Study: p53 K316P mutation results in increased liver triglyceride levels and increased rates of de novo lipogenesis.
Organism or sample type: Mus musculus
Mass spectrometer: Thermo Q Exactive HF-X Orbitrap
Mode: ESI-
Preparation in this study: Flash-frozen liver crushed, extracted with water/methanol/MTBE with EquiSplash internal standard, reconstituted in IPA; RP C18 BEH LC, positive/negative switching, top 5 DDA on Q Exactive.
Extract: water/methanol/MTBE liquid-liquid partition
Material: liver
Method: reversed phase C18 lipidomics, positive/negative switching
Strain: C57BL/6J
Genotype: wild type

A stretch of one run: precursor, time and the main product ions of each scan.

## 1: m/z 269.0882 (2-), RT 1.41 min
m/z | intensità
89.0233 | 999
228.9886 | 265
216.8210 | 254
248.9970 | 180
59.0126 | 93
60.7263 | 73
135.0020 | 64
70.7793 | 63
106.9931 | 62
60.7235 | 62
190.2254 | 58
81.3696 | 56
227.2149 | 54

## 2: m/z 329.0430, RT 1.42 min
m/z | intensità
115.0197 | 999
329.0456 | 99
216.7988 | 88
171.1021 | 43

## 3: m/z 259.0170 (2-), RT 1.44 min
m/z | intensità
259.0172 | 999
213.0142 | 270
143.0103 | 88
239.0137 | 62
217.9154 | 35
192.9889 | 26
211.0165 | 20
163.0163 | 15
218.9870 | 14
60.6702 | 14
62.4929 | 12
254.5031 | 12
61.5452 | 11
83.0944 | 11
190.5732 | 11
189.0143 | 11

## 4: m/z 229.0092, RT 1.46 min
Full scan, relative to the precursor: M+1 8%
m/z | intensità
229.0091 | 999

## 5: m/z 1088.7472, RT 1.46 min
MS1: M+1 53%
m/z | intensità
197.1292 | 999
217.9789 | 762
155.0817 | 750
217.9565 | 698
893.6103 | 459
608.8489 | 400
143.1178 | 400
101.0703 | 392
418.0062 | 390
524.0703 | 381
257.1624 | 379
454.4091 | 378
325.7514 | 343
235.9896 | 343

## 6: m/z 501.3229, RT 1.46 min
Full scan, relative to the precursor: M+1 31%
m/z | intensità
501.3225 | 999
217.0618 | 207
187.0976 | 71
302.2382 | 59
228.9024 | 55

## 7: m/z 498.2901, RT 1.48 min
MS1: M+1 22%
m/z | intensità
498.2896 | 999
125.0965 | 58
187.0971 | 53
453.0313 | 45
60.9897 | 37
213.0145 | 28
379.2936 | 28
421.6587 | 22
396.9182 | 20
58.9643 | 18

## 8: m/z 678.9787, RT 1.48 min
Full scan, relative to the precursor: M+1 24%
m/z | intensità
166.9918 | 999
60.9937 | 357
56.9655 | 282
408.7811 | 244
314.9853 | 231
193.9703 | 229
495.3081 | 224
112.1079 | 223
410.3064 | 212
165.8430 | 204
100.9622 | 194

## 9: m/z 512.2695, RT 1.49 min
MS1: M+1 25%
m/z | intensità
512.2702 | 999
215.2333 | 188
302.1861 | 114
215.2644 | 72
330.1666 | 70
302.1411 | 69
72.0265 | 60

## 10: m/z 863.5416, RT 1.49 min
m/z | intensità
60.9885 | 999
302.1891 | 981
60.9854 | 622
522.8519 | 538
78.0334 | 527
78.9683 | 477
81.9530 | 467
208.0682 | 454
204.1971 | 442

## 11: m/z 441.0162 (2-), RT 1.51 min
m/z | intensità
441.0171 | 999
216.6808 | 291
60.7328 | 155
96.9591 | 140
244.6547 | 73
268.1995 | 68
287.9393 | 67
346.9403 | 67
203.3070 | 67
79.7652 | 66
82.4772 | 65
163.5265 | 65
67.5435 | 63
72.2065 | 62
54.0193 | 62
76.3767 | 60
57.8401 | 59
88.1294 | 58
59.4005 | 56

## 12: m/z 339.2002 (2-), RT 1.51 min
m/z | intensità
339.1997 | 999
217.2584 | 100
183.0111 | 86
298.9912 | 38
318.9804 | 33
278.9839 | 33
263.7788 | 31
300.1372 | 29
52.1711 | 28
117.2342 | 27
320.0691 | 27
209.4773 | 27
290.9910 | 26
169.5075 | 26
65.8016 | 24

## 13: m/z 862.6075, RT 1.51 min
m/z | intensità
213.0151 | 999
753.3986 | 580
491.4002 | 468
356.0267 | 454

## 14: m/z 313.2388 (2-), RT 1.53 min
m/z | intensità
313.2384 | 999
215.6129 | 197
295.2267 | 122
213.0138 | 74
272.9968 | 69
255.0250 | 62
99.0247 | 51
252.9895 | 48
292.9825 | 37
75.0075 | 37
71.0124 | 36
207.5001 | 34
120.8553 | 33
234.7601 | 32
191.5709 | 30
53.7534 | 28
83.4744 | 28
87.8868 | 28

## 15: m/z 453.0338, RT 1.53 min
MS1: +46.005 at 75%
m/z | intensità
453.0341 | 999
213.0142 | 419
143.0106 | 218
259.0792 | 97
407.2783 | 95
83.0009 | 91
394.9601 | 90
57.8996 | 82

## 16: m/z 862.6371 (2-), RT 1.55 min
m/z | intensità
435.0223 | 999
302.1934 | 619
434.0223 | 538
367.0171 | 458
210.8280 | 386
1160.7646 | 351
397.9561 | 344
209.7483 | 333
203.5630 | 319

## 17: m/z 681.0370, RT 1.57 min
m/z | intensità
214.9652 | 999
681.0284 | 256
60.9441 | 195
56.9390 | 130

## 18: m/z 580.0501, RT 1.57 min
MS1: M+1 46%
m/z | intensità
580.0497 | 999
214.9519 | 539
60.9418 | 114
367.0355 | 109
153.9208 | 63

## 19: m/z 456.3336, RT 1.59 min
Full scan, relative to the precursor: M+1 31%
m/z | intensità
159.0656 | 999
97.0649 | 531
187.0975 | 460
125.0961 | 346
456.3322 | 278
429.0521 | 160
302.2345 | 141
373.4231 | 138
133.0492 | 125
167.7932 | 118
109.9725 | 111

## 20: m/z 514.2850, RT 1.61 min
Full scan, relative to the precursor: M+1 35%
m/z | intensità
514.2842 | 999
215.4810 | 76
215.5071 | 67
60.8406 | 32
339.6146 | 27
111.2512 | 22
102.9405 | 21
162.9326 | 20
56.5439 | 19

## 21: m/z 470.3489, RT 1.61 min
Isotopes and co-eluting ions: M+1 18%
m/z | intensità
173.0812 | 999
111.0805 | 837
470.3510 | 179
389.0073 | 81
88.9119 | 74
58.9939 | 69
463.2746 | 68

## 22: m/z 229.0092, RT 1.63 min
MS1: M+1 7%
m/z | intensità
229.0091 | 999

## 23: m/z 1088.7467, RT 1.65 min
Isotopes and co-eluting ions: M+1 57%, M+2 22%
m/z | intensità
217.9676 | 999
197.1292 | 670
143.1181 | 602
155.0821 | 569
186.1248 | 414
606.3502 | 348
624.9182 | 326
342.9822 | 323
709.7272 | 309
298.2898 | 309
568.5005 | 304
616.9199 | 300
210.2260 | 298
1088.7443 | 297
158.0512 | 263

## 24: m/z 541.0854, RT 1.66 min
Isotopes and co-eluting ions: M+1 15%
m/z | intensità
497.0933 | 999
213.0138 | 757
215.1129 | 736
215.0872 | 388
60.9027 | 244
493.6559 | 144
99.9191 | 143
304.0854 | 142
65.8835 | 124

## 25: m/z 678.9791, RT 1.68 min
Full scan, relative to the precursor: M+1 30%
m/z | intensità
166.9920 | 999
302.1894 | 542
60.9927 | 429
678.9801 | 310
657.0417 | 219

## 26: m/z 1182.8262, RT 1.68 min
m/z | intensità
939.1970 | 999
122.1240 | 921
1116.7463 | 844
429.1365 | 766

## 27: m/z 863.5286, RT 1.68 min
m/z | intensità
213.0139 | 999
730.0565 | 512
78.9739 | 439
782.5845 | 434
280.7784 | 415
415.4336 | 414
234.0457 | 404
147.9580 | 400
106.1210 | 369
78.9810 | 330

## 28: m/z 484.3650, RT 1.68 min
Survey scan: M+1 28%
m/z | intensità
187.0970 | 999
125.0962 | 797
484.3706 | 102
97.0651 | 66
52.9563 | 60

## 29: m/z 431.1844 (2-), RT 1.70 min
m/z | intensità
216.4299 | 999
216.4544 | 912
60.7506 | 717
160.2772 | 540
355.0987 | 532
108.8827 | 494
68.4872 | 482
289.8168 | 446
81.5830 | 440
56.5313 | 439
54.1199 | 437
53.4307 | 417

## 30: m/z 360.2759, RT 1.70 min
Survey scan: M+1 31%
m/z | intensità
216.4394 | 999
216.4140 | 559
170.2089 | 294
60.7468 | 291
55.5310 | 225

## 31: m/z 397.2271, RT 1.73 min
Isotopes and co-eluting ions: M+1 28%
m/z | intensità
397.2275 | 999
216.0609 | 436
96.9592 | 368
216.0368 | 185
273.9942 | 97
103.0886 | 82
67.8948 | 80

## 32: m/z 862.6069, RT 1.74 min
m/z | intensità
213.0152 | 999
60.9878 | 658
60.9908 | 644
249.2919 | 511
194.0664 | 506
268.9788 | 460
160.1437 | 444
304.6847 | 442

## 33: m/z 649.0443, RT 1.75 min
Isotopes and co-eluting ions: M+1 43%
m/z | intensità
649.0435 | 999
60.9862 | 332
435.0222 | 330
457.2837 | 165
331.3263 | 160
209.8978 | 159
633.6731 | 145
578.7982 | 140

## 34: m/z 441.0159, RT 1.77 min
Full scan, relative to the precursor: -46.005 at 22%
m/z | intensità
441.0168 | 999
60.9891 | 114
96.9590 | 114
311.1726 | 69
77.8788 | 59
134.0204 | 56
81.8841 | 56
65.0876 | 54
222.8230 | 54
80.8785 | 50

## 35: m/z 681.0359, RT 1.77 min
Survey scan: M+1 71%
m/z | intensità
209.2361 | 999
213.0145 | 948
580.9679 | 943
410.4337 | 936
131.9137 | 917
172.8061 | 898

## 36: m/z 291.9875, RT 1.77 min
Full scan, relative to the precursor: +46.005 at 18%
m/z | intensità
228.0249 | 999
291.9872 | 916

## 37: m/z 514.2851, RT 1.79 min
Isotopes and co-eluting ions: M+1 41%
m/z | intensità
514.2849 | 999
215.2287 | 401
217.1080 | 80
158.9881 | 57
103.9604 | 56
255.7107 | 50
127.0955 | 50
133.0777 | 47
62.0028 | 40

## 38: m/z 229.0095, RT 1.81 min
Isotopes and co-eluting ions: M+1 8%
m/z | intensità
229.0090 | 999

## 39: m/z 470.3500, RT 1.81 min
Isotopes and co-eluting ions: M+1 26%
m/z | intensità
173.0813 | 999
111.0805 | 746
470.3485 | 187
60.9895 | 72
173.0059 | 49
169.9923 | 44

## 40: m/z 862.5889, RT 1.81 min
m/z | intensità
60.9861 | 999
213.0142 | 965
703.5329 | 893
553.8172 | 579
100.9906 | 565
176.0034 | 458

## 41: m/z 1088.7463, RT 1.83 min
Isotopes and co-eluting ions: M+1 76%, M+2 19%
m/z | intensità
197.1295 | 999
302.2368 | 996
143.1180 | 898
256.2035 | 629
660.9574 | 498
155.0818 | 422
153.1015 | 371

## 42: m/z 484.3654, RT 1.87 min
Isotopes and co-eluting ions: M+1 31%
m/z | intensità
187.0972 | 999
125.0964 | 701
60.9897 | 57
169.0856 | 47

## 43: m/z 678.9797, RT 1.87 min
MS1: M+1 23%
m/z | intensità
166.9917 | 999
60.9921 | 441
66.0427 | 297
626.0693 | 267
110.8542 | 225
146.8837 | 220

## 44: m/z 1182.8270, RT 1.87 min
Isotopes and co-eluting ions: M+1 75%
m/z | intensità
1023.5483 | 999
1142.2921 | 973
884.4218 | 945
101.9297 | 932
263.2445 | 922

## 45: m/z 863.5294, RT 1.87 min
m/z | intensità
217.0044 | 999
213.0145 | 691
85.9510 | 279
311.1471 | 250
65.8956 | 229
67.0454 | 219
126.1244 | 216
124.1670 | 216

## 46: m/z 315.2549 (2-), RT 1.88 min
m/z | intensità
315.2545 | 999
297.2460 | 149
216.9894 | 145
266.9867 | 81
313.2382 | 76
60.7126 | 49
294.9778 | 40
302.1931 | 32
264.3207 | 32
141.7192 | 31
127.3018 | 30
104.8313 | 29
104.9941 | 27
83.7758 | 27
116.9939 | 27

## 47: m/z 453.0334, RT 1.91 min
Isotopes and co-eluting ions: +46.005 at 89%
m/z | intensità
453.0345 | 999
213.0134 | 447
143.0109 | 284
302.2272 | 132
169.0484 | 107

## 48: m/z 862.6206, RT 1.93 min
m/z | intensità
213.0141 | 999
217.1633 | 694
217.1873 | 686
624.1177 | 395
281.7772 | 377
453.6826 | 364

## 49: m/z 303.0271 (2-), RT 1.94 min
m/z | intensità
214.9064 | 999
257.0208 | 859
282.9829 | 417
60.9609 | 252
216.9894 | 223
254.9866 | 208
262.9941 | 186
214.9920 | 141
51.2263 | 114
107.0467 | 107
173.5804 | 106
146.9852 | 103
177.5511 | 101
68.3207 | 98
98.9923 | 96
164.7250 | 92
117.9052 | 91
98.2845 | 90

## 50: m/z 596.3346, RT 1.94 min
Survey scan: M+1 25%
m/z | intensità
214.8529 | 999
596.3331 | 273
407.1692 | 260
60.9848 | 232
221.1553 | 176
60.9880 | 174
187.0221 | 166
460.4979 | 144
175.9834 | 134
506.5631 | 121
220.1464 | 119
389.2693 | 117

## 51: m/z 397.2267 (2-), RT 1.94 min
m/z | intensità
397.2274 | 999
96.9593 | 458
216.0572 | 451
60.7774 | 144
376.9842 | 90
50.9929 | 77
376.1193 | 75
235.9460 | 74
103.5503 | 71
356.3347 | 69
217.3635 | 69
144.1054 | 68
62.1910 | 68

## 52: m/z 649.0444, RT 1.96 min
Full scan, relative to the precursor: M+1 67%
m/z | intensità
649.0436 | 999
435.0226 | 242
263.7052 | 141
598.7052 | 135
457.3848 | 132
333.2671 | 126
147.0734 | 117

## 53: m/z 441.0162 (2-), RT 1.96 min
m/z | intensità
441.0171 | 999
96.9589 | 174
60.9890 | 150
166.5821 | 71
65.7874 | 69
56.4956 | 67
154.8840 | 63
78.7699 | 63
184.2785 | 62
61.9103 | 62
75.1820 | 62
192.5287 | 61
60.4821 | 61
78.8326 | 60
79.1312 | 58

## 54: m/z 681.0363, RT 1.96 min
m/z | intensità
215.1209 | 999
215.0958 | 314
60.9071 | 249
60.9042 | 199
448.8116 | 196
681.0368 | 167
126.0667 | 138

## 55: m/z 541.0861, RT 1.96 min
m/z | intensità
215.1030 | 999
497.0951 | 706
213.0143 | 641
60.9020 | 199
141.0048 | 112
181.0730 | 112

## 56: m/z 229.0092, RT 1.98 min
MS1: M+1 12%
m/z | intensità
229.0091 | 999

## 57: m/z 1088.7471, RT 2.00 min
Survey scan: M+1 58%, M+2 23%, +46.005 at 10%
m/z | intensità
155.0818 | 999
197.1291 | 913
143.1175 | 723
256.2020 | 654
186.1239 | 633
893.6414 | 458
1088.7435 | 450
359.6809 | 389
239.1752 | 387
976.5709 | 376
75.9132 | 335

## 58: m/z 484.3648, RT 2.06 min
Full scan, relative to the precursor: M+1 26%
m/z | intensità
187.0970 | 999
125.0961 | 778
484.3651 | 126
60.9888 | 57
97.0647 | 50

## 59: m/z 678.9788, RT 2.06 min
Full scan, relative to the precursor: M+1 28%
m/z | intensità
166.9917 | 999
217.9729 | 633
233.1625 | 225
659.5031 | 224
396.7965 | 188
56.0107 | 181
325.2040 | 181
244.7352 | 178
212.8211 | 163

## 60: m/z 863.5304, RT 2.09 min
m/z | intensità
215.0760 | 999
213.0140 | 560
60.9158 | 437
215.0503 | 348
841.4674 | 220
841.2722 | 195
119.1034 | 169
95.0829 | 166
454.9913 | 163
325.9673 | 163

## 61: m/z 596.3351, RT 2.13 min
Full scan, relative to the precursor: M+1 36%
m/z | intensità
214.9086 | 999
596.3347 | 437
187.0228 | 376
407.1700 | 272
60.9595 | 266
221.1548 | 226
220.1450 | 163
115.0810 | 140
534.1523 | 139
139.8339 | 130
467.9897 | 129
165.9779 | 127
96.9004 | 117
68.8822 | 107

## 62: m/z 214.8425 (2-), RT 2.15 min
m/z | intensità
194.9878 | 999
166.9917 | 446
186.8965 | 382
128.9947 | 366
122.8929 | 346
197.1171 | 236
125.8720 | 234
60.9898 | 215
153.1267 | 199
157.8618 | 183
60.9867 | 181
120.8934 | 150
66.1854 | 146
169.5949 | 146
134.7445 | 145
68.2631 | 138
67.3677 | 135
51.5148 | 124

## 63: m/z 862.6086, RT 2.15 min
m/z | intensità
215.7751 | 999
213.0145 | 310
330.0345 | 193
559.4701 | 193
744.9803 | 181
279.2936 | 163
